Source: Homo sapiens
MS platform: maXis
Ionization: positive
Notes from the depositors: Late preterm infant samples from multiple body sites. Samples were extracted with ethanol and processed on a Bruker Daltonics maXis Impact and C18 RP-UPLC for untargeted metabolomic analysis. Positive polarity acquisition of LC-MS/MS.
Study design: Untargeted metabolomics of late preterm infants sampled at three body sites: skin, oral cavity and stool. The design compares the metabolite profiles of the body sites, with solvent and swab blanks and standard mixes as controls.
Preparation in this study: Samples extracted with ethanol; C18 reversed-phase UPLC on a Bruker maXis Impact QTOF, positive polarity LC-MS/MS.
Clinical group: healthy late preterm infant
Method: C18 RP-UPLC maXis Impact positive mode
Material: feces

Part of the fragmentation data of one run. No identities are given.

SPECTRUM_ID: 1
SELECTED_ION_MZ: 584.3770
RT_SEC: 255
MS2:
159.1277:1721;
319.2585:1870;
337.2720:6802;
338.2779:1567;
354.3006:10000;
355.2951:3579;
372.3126:9644;
373.3157:2261;
390.3228:1597;
581.3965:2588

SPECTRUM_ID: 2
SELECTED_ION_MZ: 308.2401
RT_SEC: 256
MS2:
122.0673:654;
123.0758:359;
136.0832:532;
179.1411:1198;
192.1505:544;
262.2307:1316;
290.2283:7788;
291.2332:1462;
308.2401:10000

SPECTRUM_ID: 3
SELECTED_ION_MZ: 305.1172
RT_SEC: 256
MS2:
123.0786:411;
136.0827:1738;
150.1025:464;
178.1294:415;
179.1402:1541;
192.1520:800;
262.2324:2878;
290.2299:10000;
291.2325:762;
303.1716:774

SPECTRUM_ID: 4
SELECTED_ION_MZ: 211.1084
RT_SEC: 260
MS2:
77.0433:1243;
95.0553:518;
105.0399:10000;
149.0681:5942;
165.0809:543

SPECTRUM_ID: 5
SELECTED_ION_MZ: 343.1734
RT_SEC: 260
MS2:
95.0561:995;
105.0396:9771;
107.0927:980;
123.0892:1142;
125.1046:818;
131.0933:1130;
149.1053:1876;
163.0848:10000;
164.0889:1247;
165.1384:848

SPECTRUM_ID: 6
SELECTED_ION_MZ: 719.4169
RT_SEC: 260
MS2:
126.0625:3198;
138.0621:1035;
168.0766:751;
186.0828:1216;
204.0982:10000;
205.1022:877;
299.1562:920;
337.1213:657;
405.2113:988;
407.2255:1121

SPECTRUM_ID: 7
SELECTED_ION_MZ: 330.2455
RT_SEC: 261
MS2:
105.0396:2339;
125.0664:757;
149.0680:10000;
150.0710:743;
163.1208:415;
191.1168:450;
209.1283:2024

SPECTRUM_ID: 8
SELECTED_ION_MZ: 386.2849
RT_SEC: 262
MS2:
86.1011:1313;
125.1025:1051;
128.1146:10000;
131.0949:652;
133.1087:770;
135.0892:530;
149.0655:770;
195.1208:605;
241.2053:2145;
267.2200:591

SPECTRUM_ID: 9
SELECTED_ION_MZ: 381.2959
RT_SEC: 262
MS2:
107.0910:329;
121.0731:324;
210.1607:274;
263.2246:880;
281.2398:956;
363.2356:303;
363.2867:2140;
379.2309:1057;
379.2754:282;
381.2958:10000

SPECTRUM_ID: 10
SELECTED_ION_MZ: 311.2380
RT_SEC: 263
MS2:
105.0394:4468;
107.0907:675;
125.0664:529;
125.1046:628;
149.0674:10000;
149.1050:948;
163.1193:600;
189.1388:532;
211.0884:2323;
253.1399:588

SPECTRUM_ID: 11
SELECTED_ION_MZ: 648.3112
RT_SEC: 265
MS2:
149.0676:952;
335.2023:416;
337.1225:10000;
338.1255:1346;
394.1982:521;
648.3099:1209

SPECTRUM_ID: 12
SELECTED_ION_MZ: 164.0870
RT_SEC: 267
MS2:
77.0431:1945;
95.0546:3831;
105.0406:10000;
106.0533:619

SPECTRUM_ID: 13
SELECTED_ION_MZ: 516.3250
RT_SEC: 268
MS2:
126.0274:2854;
199.1572:1647;
208.0757:2316;
213.1743:1592;
227.1547:2336;
319.2567:1625;
337.2691:5796;
338.2719:1761;
462.2916:10000;
463.2985:2913

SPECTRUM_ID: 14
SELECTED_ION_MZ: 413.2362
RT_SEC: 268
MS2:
105.0389:1234;
131.0917:1066;
149.0678:10000;
149.1043:1890;
193.0958:1146;
291.1386:1212;
351.1577:1718;
411.1809:1925;
411.2203:1436;
413.2334:2119

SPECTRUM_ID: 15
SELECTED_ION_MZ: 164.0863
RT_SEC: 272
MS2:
77.0431:1984;
95.0541:3159;
105.0404:10000;
106.0427:933

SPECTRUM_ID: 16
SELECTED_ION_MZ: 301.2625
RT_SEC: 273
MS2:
84.0853:10000;
85.0898:524;
85.1048:430;
95.0882:402;
105.0391:883;
129.1069:599;
130.0923:6113;
147.1205:2135;
163.0846:669;
238.2268:1180

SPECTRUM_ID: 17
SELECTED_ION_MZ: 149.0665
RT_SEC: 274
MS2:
77.0440:2052;
95.0534:2825;
105.0400:10000;
106.0491:922;
149.0671:1425

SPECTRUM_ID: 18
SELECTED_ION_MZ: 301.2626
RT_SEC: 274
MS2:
84.0852:10000;
85.0889:503;
105.0383:1453;
129.1083:609;
130.0923:4331;
147.1196:2671;
163.0833:883;
197.0226:445;
215.0317:541;
301.2628:648

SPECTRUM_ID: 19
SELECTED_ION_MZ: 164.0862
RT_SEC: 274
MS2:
77.0432:2401;
95.0537:3291;
105.0398:10000;
106.0430:711

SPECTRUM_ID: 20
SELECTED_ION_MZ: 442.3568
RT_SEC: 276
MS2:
107.0903:7304;
117.0961:8048;
119.0905:6652;
121.0717:5953;
123.0868:6231;
167.1156:6652;
184.1422:10000;
211.1030:9392;
253.1156:7906;
267.1327:7117

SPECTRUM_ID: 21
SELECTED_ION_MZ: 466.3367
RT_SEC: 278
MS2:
121.0702:10000;
125.1017:1110;
173.1278:1262;
180.1108:8960;
189.1209:1018;
227.1362:1113;
261.1200:1868;
352.2264:4182;
406.1960:1632;
466.3372:2421

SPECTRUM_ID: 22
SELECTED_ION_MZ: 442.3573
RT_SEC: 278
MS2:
105.0409:10000;
105.0734:9130;
109.1053:7337;
117.0960:5489;
121.0704:6413;
133.1069:9348;
135.0855:9457;
151.0819:5707;
245.1520:6304;
267.1336:5543

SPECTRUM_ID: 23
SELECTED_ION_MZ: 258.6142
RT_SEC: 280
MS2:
85.0325:1582;
86.0994:1024;
105.0384:10000;
144.1072:865;
160.9985:995;
162.1183:1208;
163.0830:3735;
179.0093:1346;
197.0208:2141;
215.0320:2698

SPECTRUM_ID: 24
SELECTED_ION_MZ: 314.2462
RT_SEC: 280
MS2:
85.0322:1798;
105.0380:4102;
149.0658:10000;
150.0691:1057

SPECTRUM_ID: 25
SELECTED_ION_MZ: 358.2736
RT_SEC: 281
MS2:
81.0750:1370;
95.0907:3242;
105.0380:8125;
123.0854:806;
137.1382:2427;
144.1076:1381;
149.0659:826;
155.1485:2637;
163.0820:10000;
358.2725:2710

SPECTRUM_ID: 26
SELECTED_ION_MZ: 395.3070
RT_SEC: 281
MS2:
105.0381:1030;
121.1069:985;
123.0863:1359;
153.0981:1481;
163.0813:1043;
281.2338:818;
377.2949:1913;
387.2199:1094;
393.2435:1913;
395.3073:10000

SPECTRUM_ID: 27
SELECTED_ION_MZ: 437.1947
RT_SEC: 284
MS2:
117.0742:2374;
131.0908:1846;
133.1073:1785;
175.1185:2428;
317.1490:3289;
377.1713:8784;
378.1752:2135;
435.2548:7842;
435.2859:6802;
437.1952:10000

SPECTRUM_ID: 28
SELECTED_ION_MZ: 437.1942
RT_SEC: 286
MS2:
377.1707:618;
435.1789:10000;
435.2500:922;
435.2884:1210;
437.1913:1092

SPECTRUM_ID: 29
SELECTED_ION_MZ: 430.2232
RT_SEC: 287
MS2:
105.0373:1383;
113.0635:500;
149.0652:10000;
150.0695:876;
175.1183:1100;
193.0923:467;
235.1415:2566;
247.1273:417

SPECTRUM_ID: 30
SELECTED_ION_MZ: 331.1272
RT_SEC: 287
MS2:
105.0378:2332;
149.0650:10000;
150.0694:1070;
331.1281:4268

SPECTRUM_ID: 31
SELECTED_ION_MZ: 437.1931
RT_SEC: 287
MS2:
175.1181:881;
235.1414:1777;
317.1479:468;
377.1710:1444;
435.1789:10000;
437.1895:874

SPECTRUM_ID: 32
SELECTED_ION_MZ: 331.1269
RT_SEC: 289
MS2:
105.0370:2795;
149.0649:10000;
150.0685:1006;
331.1266:2274

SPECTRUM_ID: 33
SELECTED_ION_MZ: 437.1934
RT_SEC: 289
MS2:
175.1179:1236;
235.1407:2418;
317.1468:683;
377.1704:2053;
378.1739:448;
435.1778:10000;
435.2514:741;
435.2836:478;
437.1909:1048

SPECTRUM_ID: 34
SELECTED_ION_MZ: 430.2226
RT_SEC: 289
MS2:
97.1049:3047;
121.0688:1588;
125.1004:6382;
149.0650:8794;
171.1069:3438;
175.1179:2705;
189.1184:6338;
227.1359:8662;
235.1413:5410;
245.1471:10000

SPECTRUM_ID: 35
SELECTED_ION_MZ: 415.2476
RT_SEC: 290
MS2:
83.0896:1813;
97.1048:4028;
107.0897:1703;
125.1002:10000;
149.0653:4402;
171.1076:3386;
189.1193:4099;
227.1350:3101;
235.1398:1317;
415.2480:3118

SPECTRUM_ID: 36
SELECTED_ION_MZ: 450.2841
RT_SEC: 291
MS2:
97.1051:2637;
125.0999:6030;
171.1071:3833;
189.1181:6499;
227.1349:9814;
245.1460:10000;
246.1495:2109;
397.2347:1731;
415.2441:2424;
447.2563:2186

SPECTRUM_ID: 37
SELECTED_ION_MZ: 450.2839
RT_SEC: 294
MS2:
97.1036:1005;
121.0698:879;
125.1004:4097;
171.1069:1931;
189.1181:3296;
227.1349:10000;
228.1401:1060;
245.1454:4998;
397.2374:1028;
415.2458:2690

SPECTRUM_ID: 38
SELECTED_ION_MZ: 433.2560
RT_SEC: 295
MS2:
97.1047:2448;
125.0997:6558;
153.0962:869;
171.1075:2561;
189.1182:5000;
227.1344:10000;
228.1377:1362;
245.1457:5474;
397.2347:972;
415.2455:1644

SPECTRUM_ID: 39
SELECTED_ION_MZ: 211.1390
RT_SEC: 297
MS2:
77.0422:920;
93.0728:443;
95.0546:1259;
105.0371:10000;
106.0420:521;
149.0649:5288

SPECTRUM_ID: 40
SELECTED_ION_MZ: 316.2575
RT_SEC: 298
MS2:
85.0313:6157;
105.0367:4358;
144.1060:746;
149.0638:10000;
150.0669:1058;
257.1830:1003;
316.2575:1841

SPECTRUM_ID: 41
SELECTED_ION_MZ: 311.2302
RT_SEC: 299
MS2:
79.0576:501;
95.0883:732;
105.0364:4448;
109.1036:1169;
119.0881:708;
147.1216:542;
149.0642:10000;
151.1162:786;
155.1102:556;
165.0963:596

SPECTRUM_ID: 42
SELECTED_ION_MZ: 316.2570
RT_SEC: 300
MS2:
85.0313:10000;
105.0366:3108;
144.1053:1273;
149.0636:6978;
150.0670:772;
155.1476:648;
257.1814:1218;
316.2572:2324

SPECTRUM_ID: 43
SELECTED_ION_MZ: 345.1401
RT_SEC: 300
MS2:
105.0368:10000;
109.1046:825;
135.0479:2810;
141.0957:491;
149.0643:2717;
163.0800:7334;
164.0857:1083;
173.1189:718;
179.0753:3711;
345.1389:3782

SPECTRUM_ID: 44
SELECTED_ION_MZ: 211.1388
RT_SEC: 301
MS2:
77.0414:527;
81.0743:611;
95.0524:1582;
105.0368:10000;
149.0640:3608;
150.0650:439

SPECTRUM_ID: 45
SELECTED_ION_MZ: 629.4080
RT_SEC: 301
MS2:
141.0222:888;
230.1454:1072;
345.1506:985;
363.3133:1169;
381.3267:10000;
382.3294:3105;
399.3375:3062;
400.3369:761;
627.3008:965;
627.3464:1202

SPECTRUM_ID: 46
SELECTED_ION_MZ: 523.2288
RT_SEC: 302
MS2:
117.0731:2410;
143.0887:1017;
201.1326:2258;
283.1367:955;
343.1580:1545;
403.1838:2893;
463.2069:7764;
464.2087:2079;
521.3195:1093;
523.2288:10000

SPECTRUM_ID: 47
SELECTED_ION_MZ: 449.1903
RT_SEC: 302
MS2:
105.0728:640;
121.0681:604;
131.0887:340;
164.1109:1986;
278.2201:373;
333.1044:635;
334.1107:236;
336.2246:601;
447.2462:782;
449.1906:10000

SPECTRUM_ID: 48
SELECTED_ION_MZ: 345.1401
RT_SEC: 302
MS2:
95.0541:509;
105.0364:8159;
109.1034:525;
135.0476:856;
149.0642:1389;
163.0793:10000;
164.0831:1174;
179.0743:1321;
223.1384:501;
345.1407:851

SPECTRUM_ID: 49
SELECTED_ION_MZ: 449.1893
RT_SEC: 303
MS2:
105.0726:363;
121.0680:278;
164.1111:672;
227.1311:205;
233.0818:154;
333.1028:1692;
334.1046:314;
336.2243:177;
447.2509:316;
449.1895:10000

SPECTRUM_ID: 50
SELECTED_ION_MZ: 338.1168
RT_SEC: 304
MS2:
85.0331:2139;
105.0363:6670;
111.0834:2075;
135.1170:1715;
149.0641:10000;
163.0565:6652;
181.0668:6416;
209.0753:1970;
215.0282:1970;
338.1183:3896

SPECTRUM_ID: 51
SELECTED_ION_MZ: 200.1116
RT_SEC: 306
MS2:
80.0523:417;
106.0675:1696;
107.0753:1384;
108.0471:1858;
109.0549:10000;
110.0581:475;
185.0885:745;
200.1117:3743

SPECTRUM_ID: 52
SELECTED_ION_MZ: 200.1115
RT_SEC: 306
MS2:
80.0515:412;
106.0681:1793;
107.0750:1631;
108.0466:1691;
109.0547:10000;
110.0579:573;
185.0873:711;
200.1109:2632

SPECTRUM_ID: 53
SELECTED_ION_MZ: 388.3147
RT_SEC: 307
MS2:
85.0310:8911;
105.0725:3184;
121.0674:927;
135.1202:863;
144.1053:1859;
209.1946:1174;
311.2288:2876;
385.2925:1394;
386.2959:2231;
388.3139:10000

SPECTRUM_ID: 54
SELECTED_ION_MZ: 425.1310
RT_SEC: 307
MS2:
105.0364:3186;
149.0628:3701;
152.9971:1018;
162.9833:970;
163.0793:3977;
164.0818:910;
180.9953:1414;
422.2730:1150;
423.2462:1479;
425.1302:10000

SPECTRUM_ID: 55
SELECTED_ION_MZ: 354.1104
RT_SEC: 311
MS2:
95.0877:3354;
105.0739:4267;
109.1050:3550;
121.0308:3516;
135.0462:4202;
145.0671:3388;
149.1378:2997;
151.0791:3159;
291.1629:4071;
354.1095:10000

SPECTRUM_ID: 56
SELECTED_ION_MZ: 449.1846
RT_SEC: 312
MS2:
105.0354:1877;
149.0267:1757;
149.0622:7915;
229.0721:2520;
327.1462:2041;
337.0300:2522;
393.0928:1715;
447.2438:1006;
447.2769:709;
449.1867:10000

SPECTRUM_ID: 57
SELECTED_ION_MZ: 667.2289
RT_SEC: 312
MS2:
337.1116:5229;
338.1138:948;
353.1062:10000;
353.2366:478;
354.1095:1833

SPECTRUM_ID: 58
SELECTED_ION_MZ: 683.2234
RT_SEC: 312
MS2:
337.1118:3823;
338.1147:1533;
351.1888:621;
351.2202:609;
353.1057:10000;
354.1102:2019;
365.1419:2852;
366.1482:2886;
367.1198:621;
387.2169:638

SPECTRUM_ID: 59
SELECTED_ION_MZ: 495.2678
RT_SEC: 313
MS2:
167.0738:2571;
177.0578:1482;
207.0680:3379;
273.1162:1624;
287.1344:1221;
291.1272:5176;
305.1436:10000;
306.1464:2141;
323.1554:4934;
493.2837:1936

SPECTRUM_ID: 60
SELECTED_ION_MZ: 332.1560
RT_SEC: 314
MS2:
105.0355:2742;
121.0307:1936;
149.0622:10000;
150.0652:1136;
165.0572:4141

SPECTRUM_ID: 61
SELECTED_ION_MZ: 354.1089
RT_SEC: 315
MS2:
107.0865:7313;
109.1040:4322;
119.0892:5700;
133.1009:5602;
135.1191:5428;
145.1021:5428;
147.1187:6027;
149.0617:5880;
159.1202:7008;
354.1093:10000

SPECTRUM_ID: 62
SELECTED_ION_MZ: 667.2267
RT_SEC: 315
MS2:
227.1468:539;
335.1892:832;
335.2252:518;
337.1098:10000;
338.1134:2277;
353.1055:9653;
354.1091:1816;
549.2418:811;
609.2621:1648

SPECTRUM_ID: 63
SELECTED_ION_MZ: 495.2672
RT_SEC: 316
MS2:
125.0997:1327;
167.0734:1648;
207.0693:1431;
249.1131:4121;
291.1289:1758;
305.1443:4160;
306.1432:1223;
323.1557:1555;
493.2499:10000;
493.3192:1643

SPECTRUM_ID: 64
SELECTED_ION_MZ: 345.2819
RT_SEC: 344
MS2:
85.0288:10000;
86.0318:543;
105.0331:2544;
144.1021:1753;
163.0742:2246;
183.1731:559;
229.1409:501;
285.2053:1294;
286.2108:456;
345.2829:1169

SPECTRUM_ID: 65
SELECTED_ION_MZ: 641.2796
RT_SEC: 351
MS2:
227.1257:6040;
245.0682:1071;
263.0788:2527;
335.2177:2051;
415.1590:1631;
453.1765:7676;
454.1792:2030;
471.1877:3999;
472.1886:976;
641.2795:10000

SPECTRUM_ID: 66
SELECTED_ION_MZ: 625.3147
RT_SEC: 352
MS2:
211.0919:499;
437.2113:1593;
477.9845:488;
540.0001:1240;
622.0234:10000;
623.0262:2617;
625.3146:5811

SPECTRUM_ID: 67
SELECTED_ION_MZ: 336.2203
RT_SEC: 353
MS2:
105.0340:2307;
147.1146:1923;
149.0582:1908;
215.0202:3120;
229.0711:1760;
243.0854:1479;
247.0862:2410;
276.2300:1938;
294.2394:9672;
336.2225:10000

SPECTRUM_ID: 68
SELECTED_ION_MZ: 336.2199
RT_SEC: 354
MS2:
89.0240:2674;
93.0691:4114;
105.0313:7736;
133.1006:3522;
149.0594:5297;
150.0620:3703;
163.0752:3086;
231.0845:3060;
294.2404:4758;
336.2180:10000

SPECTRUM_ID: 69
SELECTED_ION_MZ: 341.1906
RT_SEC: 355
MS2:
105.0326:7603;
106.0381:562;
109.1003:425;
149.0561:712;
161.0571:700;
163.0736:10000;
164.0753:518;
285.1304:1437;
341.1908:5615

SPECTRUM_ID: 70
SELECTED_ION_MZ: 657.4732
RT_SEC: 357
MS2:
117.0906:10000;
175.1308:2871;
190.9510:1398;
213.9685:1675;
227.1258:1387;
341.1279:1311;
341.1885:1647;
357.2727:1757;
369.1932:2969;
387.2039:1774

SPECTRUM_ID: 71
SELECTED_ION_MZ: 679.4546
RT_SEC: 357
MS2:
184.0734:207;
335.2187:244;
337.1028:1135;
338.1088:221;
363.1167:382;
365.1330:2581;
366.1349:405;
367.2075:627;
677.4247:160;
679.4550:10000

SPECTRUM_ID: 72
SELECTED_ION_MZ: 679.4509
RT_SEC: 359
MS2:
335.2156:651;
337.1010:2252;
338.1059:414;
363.1178:356;
365.1320:4355;
365.1905:392;
365.2275:443;
366.1346:927;
367.2042:1205;
679.4534:10000

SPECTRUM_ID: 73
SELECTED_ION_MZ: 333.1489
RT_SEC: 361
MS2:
105.0324:2749;
149.0578:10000;
150.0613:1083

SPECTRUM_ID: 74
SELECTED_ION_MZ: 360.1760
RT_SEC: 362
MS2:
79.0537:755;
95.0842:830;
105.0322:3142;
121.0258:1353;
125.0956:776;
149.0578:10000;
150.0590:847;
163.0732:1954;
179.0685:1207;
201.1459:1170

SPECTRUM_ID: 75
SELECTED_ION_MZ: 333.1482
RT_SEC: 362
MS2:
105.0323:2888;
149.0578:10000;
150.0610:1108

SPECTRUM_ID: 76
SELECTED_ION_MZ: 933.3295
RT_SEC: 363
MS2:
469.0419:912;
619.2170:10000;
620.2207:3599;
621.2193:1132;
637.2269:1155

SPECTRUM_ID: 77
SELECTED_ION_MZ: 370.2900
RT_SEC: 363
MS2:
85.0280:10000;
105.0330:1426;
107.0843:475;
121.0986:494;
144.1001:1719;
149.0573:6064;
191.1773:514;
209.1873:469;
311.2178:1185;
370.2908:4912

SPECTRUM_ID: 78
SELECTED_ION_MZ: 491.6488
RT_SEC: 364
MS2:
105.0323:3955;
149.0576:6035;
215.0194:1070;
285.0605:854;
334.0920:10000;
335.0942:1263;
371.0754:1224;
389.0847:924;
475.1003:2781;
476.1034:799

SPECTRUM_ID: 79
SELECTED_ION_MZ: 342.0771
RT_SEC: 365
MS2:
105.0321:10000;
106.0345:681;
149.0576:6128;
150.0608:583;
150.9820:1932;
163.0727:1915;
195.0066:1000;
212.9811:1276;
238.9952:1846;
283.0217:1591

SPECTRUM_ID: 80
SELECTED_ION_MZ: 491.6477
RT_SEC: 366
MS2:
105.0320:4282;
149.0575:6416;
215.0189:1180;
285.0598:833;
334.0913:10000;
335.0939:1084;
371.0746:1220;
389.0850:930;
475.0993:2605;
476.1033:756

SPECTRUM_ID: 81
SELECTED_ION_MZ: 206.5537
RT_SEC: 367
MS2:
77.0378:2390;
95.0466:1401;
105.0324:10000;
150.9814:1263;
160.9877:1565;
178.9974:5005;
184.0032:662;
197.0081:7446

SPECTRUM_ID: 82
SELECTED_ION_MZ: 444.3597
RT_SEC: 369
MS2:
85.0273:5522;
97.0985:558;
105.0329:597;
121.0990:601;
135.1134:721;
144.1001:576;
149.0553:1045;
265.2440:643;
367.2768:696;
444.3614:10000

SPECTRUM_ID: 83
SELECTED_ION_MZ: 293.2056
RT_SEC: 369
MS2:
81.0672:536;
95.0490:715;
95.0840:750;
109.0625:536;
121.0601:1296;
135.0771:623;
149.0587:720;
149.1294:536;
151.1100:565;
293.2048:10000

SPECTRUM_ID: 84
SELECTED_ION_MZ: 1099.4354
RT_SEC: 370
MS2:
417.2335:112;
477.2542:129;
538.2756:114;
919.3761:106;
979.3980:439;
980.3914:173;
1039.4139:1586;
1040.4161:809;
1041.4188:301;
1099.4352:10000

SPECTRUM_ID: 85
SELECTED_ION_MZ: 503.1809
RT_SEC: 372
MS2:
105.0315:1187;
149.0565:10000;
150.0598:1157;
193.0820:491

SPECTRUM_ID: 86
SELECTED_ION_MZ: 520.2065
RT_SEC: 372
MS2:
105.0317:1122;
149.0567:10000;
150.0594:952;
193.0825:808

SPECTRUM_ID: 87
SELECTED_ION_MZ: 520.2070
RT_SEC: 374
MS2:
105.0317:1154;
149.0564:10000;
150.0605:1097;
184.0692:1014;
193.0822:670

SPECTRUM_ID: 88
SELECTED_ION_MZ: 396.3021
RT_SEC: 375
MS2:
85.0266:10000;
95.0841:849;
109.0989:1136;
144.0986:3755;
149.0571:1372;
217.1921:1166;
277.0993:1282;
355.2066:1442;
373.2162:1111;
396.3027:9980

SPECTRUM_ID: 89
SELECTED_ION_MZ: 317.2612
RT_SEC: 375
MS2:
105.0313:4019;
149.0563:10000;
150.0599:1014

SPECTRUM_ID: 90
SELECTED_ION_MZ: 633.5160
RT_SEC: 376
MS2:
141.1237:1533;
149.0563:10000;
155.1395:2266;
227.1228:3188;
245.2201:2101;
263.2299:2186;
279.2247:1746;
281.2403:5449;
299.2511:8799;
337.0975:6240

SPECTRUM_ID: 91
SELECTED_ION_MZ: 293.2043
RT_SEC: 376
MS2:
81.0328:331;
95.0467:795;
107.0462:293;
121.0622:696;
151.1082:4500;
152.1119:536;
165.1237:566;
177.1224:384;
275.1933:300;
293.2034:10000

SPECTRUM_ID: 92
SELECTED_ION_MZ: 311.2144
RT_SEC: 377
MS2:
105.0313:4644;
149.0563:10000;
275.1931:419;
293.2045:5137;
294.2068:854

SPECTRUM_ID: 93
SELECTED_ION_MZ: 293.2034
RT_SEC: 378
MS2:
93.0674:335;
95.0471:894;
121.0614:508;
131.0838:285;
149.0931:262;
151.1077:3633;
152.1141:399;
164.1154:307;
165.1274:449;
293.2042:10000

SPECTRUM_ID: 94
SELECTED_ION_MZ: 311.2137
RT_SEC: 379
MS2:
105.0310:4492;
149.0560:10000;
293.2039:7754;
294.2066:1122

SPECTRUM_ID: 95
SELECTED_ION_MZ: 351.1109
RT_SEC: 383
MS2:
72.0810:265;
105.0295:311;
107.0818:259;
109.0987:352;
119.0442:352;
135.1127:333;
149.0559:295;
334.3005:1410;
335.3086:281;
351.1111:10000

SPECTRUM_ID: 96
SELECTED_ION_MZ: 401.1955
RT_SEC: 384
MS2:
105.0315:3335;
105.0658:834;
149.0565:4902;
197.0077:666;
215.0177:1219;
289.0721:1438;
329.1912:884;
345.1338:3540;
399.3019:1569;
401.1939:10000

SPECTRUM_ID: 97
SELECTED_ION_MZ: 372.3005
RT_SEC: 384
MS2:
85.0268:10000;
86.0301:414;
95.0828:506;
109.0981:531;
144.0981:1615;
149.0562:975;
211.2005:726;
313.2293:1707;
372.3008:6377

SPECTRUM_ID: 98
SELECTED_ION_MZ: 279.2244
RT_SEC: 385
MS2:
67.0541:2131;
79.0530:1489;
81.0685:6567;
95.0828:10000;
107.0821:1744;
109.0985:7983;
119.0834:1261;
121.0983:1445;
123.1147:2451;
135.1126:1804

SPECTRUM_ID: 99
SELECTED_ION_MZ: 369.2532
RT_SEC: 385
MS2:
81.0318:1028;
85.0267:10000;
109.0982:1015;
133.0971:1271;
144.0976:1794;
147.1125:961;
151.1077:4329;
165.1236:1162;
277.2091:2297;
313.2272:1234

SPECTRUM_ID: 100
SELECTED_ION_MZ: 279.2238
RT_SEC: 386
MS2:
67.0537:2646;
79.0528:1083;
81.0684:7168;
93.0678:1296;
95.0831:10000;
107.0829:742;
109.0982:6099;
121.0980:914;
123.1135:2625;
135.1113:742
